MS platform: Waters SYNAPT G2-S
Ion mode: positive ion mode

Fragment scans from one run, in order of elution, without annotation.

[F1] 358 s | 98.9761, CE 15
61.1393:100

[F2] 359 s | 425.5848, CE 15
67.0566:7 99.0577:7 119.0356:32 132.0470:13 136.0621:100 233.1114:27 241.0981:9 243.1142:9 245.1171:9 247.1090:11 261.1194:7 261.1284:44 330.0632:10 401.0588:17

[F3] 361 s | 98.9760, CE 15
65.1889:42 78.3080:40 80.2116:30 84.7480:100 94.3525:36

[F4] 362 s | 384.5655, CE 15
69.0687:36 119.0377:100 190.0804:22 197.0463:29 258.8832:22 261.1263:40 264.9209:61 284.8601:28 323.8774:26 333.2824:74

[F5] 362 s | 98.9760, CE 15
66.7936:100

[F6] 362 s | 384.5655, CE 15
95.0491:28 96.9947:29 136.0622:100 164.1031:43 261.1271:16 312.0495:23 330.7083:54 343.9862:33

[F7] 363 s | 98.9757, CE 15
51.4694:55 62.7035:23 73.4473:42 82.9150:100 87.3327:38 88.9944:33

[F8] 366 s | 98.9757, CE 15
54.5576:100

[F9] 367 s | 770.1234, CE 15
136.0596:7 136.0632:20 137.0665:5 159.0588:6 245.1155:4 261.1267:100 262.1305:84 263.1239:44 263.1369:7 264.1263:7 428.0369:28 429.0368:12 770.1125:9 770.1279:15

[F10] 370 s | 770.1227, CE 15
136.0623:24 159.0601:4 184.0986:7 244.1180:5 261.1269:100 262.1301:74 263.1241:49 264.1263:7 428.0368:22 429.0396:13 430.0410:5 770.1232:25

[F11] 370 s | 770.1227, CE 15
132.0474:5 136.0622:25 137.0648:5 159.0577:5 243.1173:7 261.1272:100 262.1304:93 263.1233:50 263.1339:11 264.1274:7 428.0368:28 429.0403:21 430.0432:5 770.1241:31

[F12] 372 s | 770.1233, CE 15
132.0481:5 136.0624:30 137.0669:5 142.0859:5 243.1176:6 261.1269:100 262.1302:87 263.1239:50 264.1270:7 330.0617:5 428.0372:21 429.0381:16 430.0387:6 770.1243:30

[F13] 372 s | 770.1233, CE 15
88.0216:6 136.0622:36 137.0651:6 159.0602:6 243.1164:8 261.1264:97 262.1301:100 263.1224:49 263.1319:22 264.1265:12 428.0363:28 429.0392:17 430.0408:7 770.1212:25

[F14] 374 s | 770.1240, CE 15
88.0216:5 136.0626:24 137.0674:4 159.0586:6 184.0969:4 243.1175:5 244.1199:4 261.1270:100 262.1295:91 263.1238:62 428.0378:34 429.0395:21 430.0407:5 770.1232:35

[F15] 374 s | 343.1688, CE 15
72.0445:4 83.0518:6 113.0618:6 132.0478:4 141.0496:5 142.0892:6 159.0596:6 243.1141:13 261.1269:100 262.1287:16 263.1307:5 343.1698:22

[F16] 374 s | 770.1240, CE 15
136.0625:24 142.0863:6 159.0591:6 184.0964:4 261.1270:100 262.1298:90 263.1246:63 264.1271:8 428.0374:25 429.0402:17 430.0415:7 770.1233:27

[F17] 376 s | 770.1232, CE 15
132.0468:6 136.0623:27 137.0657:5 159.0592:7 243.1194:6 261.1274:100 262.1305:76 263.1242:46 264.1268:6 410.0229:5 428.0368:30 429.0386:14 430.0421:9 770.1259:18

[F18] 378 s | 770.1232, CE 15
136.0621:36 137.0669:11 142.0857:7 159.0606:8 175.0548:7 243.1168:12 261.1273:100 262.1297:81 263.1244:61 410.0249:9 428.0389:29 429.0428:17 770.1201:24

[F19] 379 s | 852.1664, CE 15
83.0492:14 136.0624:28 261.1272:57 262.1310:29 263.1233:14 263.1302:9 330.0618:8 343.1687:100 344.1724:94 345.1671:46 346.1678:8 428.0364:35 429.0396:18 852.1646:53

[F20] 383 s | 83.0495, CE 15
54.3468:100

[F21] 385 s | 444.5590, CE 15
136.0595:46 136.0639:100 136.9336:34 137.0628:32 169.9943:17 216.8962:30 218.9709:24 218.9785:19 220.9886:62 233.0211:15 238.9978:15 330.0584:16 379.0357:54 397.0478:23

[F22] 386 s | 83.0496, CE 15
55.0636:61 64.3099:33 64.3242:100 64.3322:88

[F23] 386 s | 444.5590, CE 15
114.0356:20 136.0622:100 136.9322:49 216.8975:34 220.9848:30 220.9933:18 266.0194:15 283.1091:15 303.0262:13 318.9657:13 334.0370:14 373.2006:16 379.0403:48 399.0538:16

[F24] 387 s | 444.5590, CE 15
118.9202:16 120.0383:12 136.0623:100 136.9301:14 220.9870:20 244.1193:19 253.0143:10 253.0977:30 318.9663:15 330.0594:22 369.0552:9 379.0432:42 397.0531:30 428.0395:12

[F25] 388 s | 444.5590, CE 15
136.0617:100 136.9333:31 137.0658:17 194.9917:15 214.0671:11 216.9029:14 220.9906:12 243.1148:11 253.0968:41 284.9797:13 318.9664:16 330.0596:18 379.0432:23 397.0319:11

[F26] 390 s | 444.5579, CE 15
136.0635:30 136.9319:100 216.8933:22 218.9754:17 220.9862:50 253.0970:22 272.3106:29 283.0834:28 287.0489:22 296.8699:32 312.0477:19 345.0193:24 379.0434:34 404.0450:37

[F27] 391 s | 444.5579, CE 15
97.0304:31 136.0612:89 136.0665:100 136.9273:33 169.9953:44 184.0939:31 220.9871:27 243.1157:25 261.1300:29 276.9701:57 278.8502:27 369.0563:32 379.0299:33 397.0510:31

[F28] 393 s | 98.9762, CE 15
90.9010:100

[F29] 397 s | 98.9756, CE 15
74.9286:100

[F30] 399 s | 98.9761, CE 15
58.7611:100

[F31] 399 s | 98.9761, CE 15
93.8025:100

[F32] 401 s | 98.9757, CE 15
51.7652:53 78.0401:100

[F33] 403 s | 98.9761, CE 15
92.7301:100

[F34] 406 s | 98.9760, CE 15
89.0729:100

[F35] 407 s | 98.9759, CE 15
81.5388:100 90.1762:19

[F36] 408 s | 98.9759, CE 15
81.7786:100

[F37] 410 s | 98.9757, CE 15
72.9590:100

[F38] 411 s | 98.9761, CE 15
98.3980:100

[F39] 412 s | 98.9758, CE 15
88.7375:100 88.9446:50

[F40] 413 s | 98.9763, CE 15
54.0801:46 56.9359:100 64.8845:32 87.8647:54

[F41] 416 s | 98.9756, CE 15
61.1070:24 73.1200:80 79.3037:25 79.6422:50 89.9072:54 91.0548:100 96.1800:70

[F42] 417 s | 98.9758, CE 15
50.9960:53 66.0392:38 66.0503:59 72.9993:100

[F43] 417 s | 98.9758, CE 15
76.6134:100 81.8427:87

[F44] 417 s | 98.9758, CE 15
51.6144:24 53.2906:51 55.4126:21 56.4050:100 56.4539:14 67.5177:48 68.3087:11 72.7565:39 74.3380:67 82.1795:36 87.7787:13 94.1203:23 96.8819:23

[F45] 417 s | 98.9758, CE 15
65.7748:100 85.9282:17

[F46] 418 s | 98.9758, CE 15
56.1734:29 57.7901:38 59.9863:18 63.1707:17 66.2945:25 77.1245:46 78.0723:16 78.4418:100 86.9778:29

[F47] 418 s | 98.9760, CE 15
53.0035:37 55.0603:92 55.2922:71 56.3412:100 58.5556:92 63.9643:52 73.6310:31 81.7717:50 87.4625:44

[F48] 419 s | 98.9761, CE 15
67.2056:46 69.5984:32 72.2146:100 73.0209:66 79.0542:38 82.1857:42 88.5321:20 93.6458:39 97.1597:20

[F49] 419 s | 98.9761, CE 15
52.4563:100

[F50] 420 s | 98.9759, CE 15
75.1626:32 79.1474:32 82.1823:100 87.1217:81 88.7355:42 88.8858:43 89.7047:38 94.5131:72 95.4886:30 96.3388:98

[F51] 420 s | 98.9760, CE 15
52.8758:39 55.4028:29 60.9935:19 64.5249:15 66.4277:48 83.3040:100 88.9401:12 91.7478:23 95.4403:46

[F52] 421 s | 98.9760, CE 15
82.4420:100

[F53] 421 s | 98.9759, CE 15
53.5926:100 54.5945:59 56.5175:62 62.2676:23 64.6076:49 66.2093:35 91.7083:49 97.0760:31

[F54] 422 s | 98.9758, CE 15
51.8982:22 60.2328:100 62.2138:88 65.0812:27 85.1550:25 90.4595:29 90.4740:23 91.5026:82

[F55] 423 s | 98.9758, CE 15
54.1760:94 86.9492:100

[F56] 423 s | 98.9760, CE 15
52.3661:64 53.9372:54 54.2611:35 54.4904:29 55.3899:43 58.8039:48 62.0460:100 65.6420:37 75.5563:31 77.7693:99

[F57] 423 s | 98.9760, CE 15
60.6474:71 69.4389:100

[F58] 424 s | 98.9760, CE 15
52.3218:100 53.2163:17 57.1507:18 60.5334:15 64.5076:41 66.6360:26 73.7204:14 82.2229:17 82.5751:22 96.2869:50

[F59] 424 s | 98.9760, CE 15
73.5156:100 82.1229:35

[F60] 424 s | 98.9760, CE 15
50.9149:53 54.0857:38 82.9441:89 82.9824:100

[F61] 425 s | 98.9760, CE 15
97.4112:100

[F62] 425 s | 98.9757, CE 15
52.2776:33 53.2661:21 55.2657:37 56.3340:32 62.0769:89 62.0993:26 68.9613:45 70.8245:76 74.3060:21 83.1262:27 87.3612:82 95.0144:100 95.4357:23

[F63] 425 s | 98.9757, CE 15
64.4689:75 70.8787:100 71.4196:53 76.2748:78 88.0552:49 88.3919:97

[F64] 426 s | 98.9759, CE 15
52.3141:22 53.4902:46 57.2117:15 62.1841:52 63.1088:22 63.4988:15 65.2523:38 65.3662:100 68.1681:26 72.1726:15 73.3620:23 73.9386:11 78.6585:14 81.1655:56

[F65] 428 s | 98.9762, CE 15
58.0450:100 77.0943:93 79.9244:77 80.8985:28 83.9530:35 97.1014:54

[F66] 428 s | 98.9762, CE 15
59.5227:100 87.0814:25 91.7744:73

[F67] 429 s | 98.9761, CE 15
88.1021:69 91.0755:61 94.5708:100

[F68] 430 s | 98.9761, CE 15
52.6495:26 53.8912:24 57.3247:22 58.5506:23 59.1945:40 61.1317:37 65.4357:22 67.7428:27 70.5768:20 76.5093:20 78.6139:22 82.1545:32 89.4463:100 94.7512:20

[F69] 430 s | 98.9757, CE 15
62.7580:34 64.0281:62 65.2064:30 70.8203:14 73.9097:66 80.2373:13 81.7312:23 83.8140:16 87.7351:20 88.8425:100 94.3010:32 95.0129:81

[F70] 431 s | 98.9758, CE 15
69.2492:100 77.3420:56

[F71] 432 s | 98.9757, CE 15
56.0292:100 57.0795:49 60.0481:62 92.0433:77

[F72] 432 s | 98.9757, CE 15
70.5984:29 78.5325:100 84.1320:65 96.2912:49

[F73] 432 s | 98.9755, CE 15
54.5662:19 65.5395:16 67.4508:100 74.1881:43 76.7565:20 79.8129:20 87.2326:29 87.9712:20 91.1805:40 91.2962:30 94.0631:26

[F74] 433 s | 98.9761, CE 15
56.3720:10 56.7661:14 65.9629:20 67.9995:24 79.2234:100 90.4086:22

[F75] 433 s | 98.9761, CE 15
91.5553:100

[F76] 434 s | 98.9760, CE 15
53.3661:100 53.4932:93 62.6863:78 66.7960:28 66.8169:38 68.2508:91 72.0360:33 79.6263:38 81.0005:40 84.1469:47 91.6025:28

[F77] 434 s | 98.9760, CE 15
68.0143:100

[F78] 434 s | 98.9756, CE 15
56.8762:61 56.9412:100 60.2752:50 86.2465:47 92.4672:68 95.1714:39

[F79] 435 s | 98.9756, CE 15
71.2472:100 74.7463:21 74.7765:29 86.8431:19

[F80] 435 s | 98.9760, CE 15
80.9708:25 84.3068:100

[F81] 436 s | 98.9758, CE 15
52.9466:44 75.9871:100 81.0923:35 81.9922:47 96.0798:90

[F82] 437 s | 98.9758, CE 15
85.8441:100

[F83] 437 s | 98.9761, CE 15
64.0133:100 66.0757:70 78.0556:52 92.9581:73 96.9335:94

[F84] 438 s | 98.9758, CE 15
51.0048:27 55.9736:52 59.9922:100 74.0742:46

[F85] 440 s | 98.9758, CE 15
87.9400:100

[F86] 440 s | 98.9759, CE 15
56.0583:88 75.0810:93 75.9014:66 92.9724:100

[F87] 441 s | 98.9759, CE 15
79.2558:35 94.8247:100

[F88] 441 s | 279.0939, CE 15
98.9760:4 122.9992:6 129.0690:12 147.0919:10 152.0616:4 173.0521:17 201.0467:100 201.0506:43 202.0517:34 204.0510:4 241.9824:7 243.8411:14 279.0967:83

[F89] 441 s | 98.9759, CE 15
50.7109:67 60.7119:56 68.0905:42 71.7737:84 76.9864:65 78.2756:93 85.3203:53 88.3137:100 88.3734:53 93.4823:44 94.3459:44 95.8669:65 96.4340:63

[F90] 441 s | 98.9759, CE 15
50.3659:100 65.3680:58 81.6141:67

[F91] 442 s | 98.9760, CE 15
59.9458:89 59.9803:23 65.9081:56 67.0244:100 76.0806:32 79.9305:94 89.9027:42
